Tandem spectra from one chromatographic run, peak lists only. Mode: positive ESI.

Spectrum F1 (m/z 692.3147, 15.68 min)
**dominant** 690.3081 371.2675 348.1610 353.2483
**intermediate** 447.2649 413.1348 416.1874 328.2638 520.2563 291.2204 316.0985 362.1138 446.1642 331.1342 382.1646 369.2437 474.1727 117.0693 503.2193 285.0884 345.1441 626.2988 121.0200 291.0894 689.3729 434.2120 579.2739 364.1007 677.3414 423.2854 144.0521 365.2069 405.2593 400.2082 302.1301 554.1621

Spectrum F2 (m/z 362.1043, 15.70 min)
**dominant** 316.0973
**intermediate** 317.1022 270.0865 288.0982
**minor** 315.1421 298.0832 105.0306 130.0643 303.1092 360.2214 347.1623 260.1050 318.1117 289.1024 103.0506 299.0826

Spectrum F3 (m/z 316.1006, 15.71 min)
**dominant** 298.0956 270.1090 130.0698 297.1953 314.3094 272.1257 280.2765 107.0464 283.1871 153.0625 301.0392 95.0075 269.0575 259.1783 297.0750
**intermediate** 261.1253 271.1456 260.1422 296.2865 302.0402 98.9720 265.2354 296.1233 131.0974 109.0860 263.2251 299.1524 110.8919 255.1471 274.1205 249.8718 103.0438 144.0345 298.2378 314.1064 160.0745

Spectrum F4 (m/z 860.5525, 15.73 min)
**dominant** 369.2360 422.2852
**intermediate** 351.2264 388.2498 387.2607 845.5487 370.2588 371.2649 442.2188 458.2724 333.2218 405.2812 457.2060 860.5533 427.2426 441.2202 502.2329 404.2601 269.1426 407.2740 423.2835 194.2316 378.1108 361.1595 352.2187 486.1328 408.2096 503.2937 320.0789 562.3400 599.0129 458.1236 458.3886 533.3410 271.2066 459.2684

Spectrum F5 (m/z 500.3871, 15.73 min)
**dominant** 445.2722 498.1794 117.0900
**intermediate** 498.2910 484.3700 357.1191 404.2213 297.1329 439.0544 271.1296 367.2645 311.2623 354.2266 480.1559 316.1145 331.0940 482.3718 429.2079 482.1752 484.2542 337.1808 453.1971 107.1044 296.1402 325.1613 446.2467 274.1600 311.1196 309.2421 353.2513 427.2534 133.0482 358.1186 307.1381 360.2215 430.3347

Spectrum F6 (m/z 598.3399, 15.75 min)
**dominant** 371.2571
**intermediate** 580.3256 353.2471 372.2591 544.3058 581.3330
**minor** 562.3123 354.2479 335.2375 174.0551 389.2641 146.0582 545.3043 563.3148 582.3292 373.2642 598.3359 526.2888 132.0374 107.0862

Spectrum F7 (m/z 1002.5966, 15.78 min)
**dominant** 598.3353
**intermediate** 371.2562 599.3333 580.3219 372.2614 353.2476
**minor** 600.3393 581.3062 582.2164 544.3032 373.2675 326.1188 354.2482 601.2177 288.1199 597.8435 580.4946 526.2866 369.2350 601.3721 673.2616

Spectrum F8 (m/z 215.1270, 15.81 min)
**dominant** 130.0644 103.0490
**intermediate** 128.0582 129.0646 156.0764 131.0705 117.0527 155.0620
**minor** 104.0558 144.0737 115.0610 127.0507 102.0367 116.0462 157.0835 154.0544 118.0622 91.0462 170.0890 173.1038 111.0712 114.0353 106.0599 121.0936 171.0844

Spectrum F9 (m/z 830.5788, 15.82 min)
**dominant** 424.3044 353.2443 371.2563 389.2662 425.3065
**intermediate** 354.2494 372.2620 390.2722 426.3085
**minor** 391.2727 407.2828 429.2633 814.5494 335.2340 373.2685 355.2455 813.5339 427.2456 830.5758 796.5309 336.2380 408.2870 815.5804 272.1730 311.2061 312.2093

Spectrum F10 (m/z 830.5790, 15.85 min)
**dominant** 424.3036 353.2461 371.2543 389.2671 425.3072
**intermediate** 354.2457 372.2606 390.2651 426.3066
**minor** 335.2375 429.2615 391.2764 373.2682 355.2633 427.2301 814.5591 336.2379 813.5555 830.5865 408.2843 407.2723 815.5704 317.2290 796.5370 271.1679

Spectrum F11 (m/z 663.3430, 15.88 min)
**dominant** 130.0642
**intermediate** 332.1744 333.1750 131.0643
**minor** 156.0857 330.1617 331.1473 271.1172 661.3529 354.1453 353.2345 272.1278 328.1378 335.1111 287.1203 173.1209 305.0847 336.2636 270.1194 276.0914 334.1212 401.1497 328.2901 295.1465 157.0832 660.3262 300.1037 525.2938 377.1266 293.2211 302.2746 389.1343 304.0988

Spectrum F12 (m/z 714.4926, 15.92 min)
**dominant** 714.4894
**minor** 399.1383 371.2704 355.1626 349.2107 712.2766 311.2455 353.2516 351.2115 712.4948 325.1490 354.1716 378.2018 403.1837 486.1483 105.0636 366.1361 405.2555 383.1406 381.1869 293.0854 323.1927 373.2233 302.2485 303.1130 444.2877 374.1660 317.1489 305.0763 400.2460 416.2182 520.2247 393.0736 330.1260 391.2058 389.2902

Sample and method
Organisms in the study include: Salinispora, Pseudomonas stutzeri, Pseudomonas plecoglossicida, Bacillus velezensis
MS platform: micrOTOF-Q II
Preparation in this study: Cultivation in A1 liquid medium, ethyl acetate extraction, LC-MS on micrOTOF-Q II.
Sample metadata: medium: A1 liquid medium; extract: ethyl acetate; material: culture extract
Dataset: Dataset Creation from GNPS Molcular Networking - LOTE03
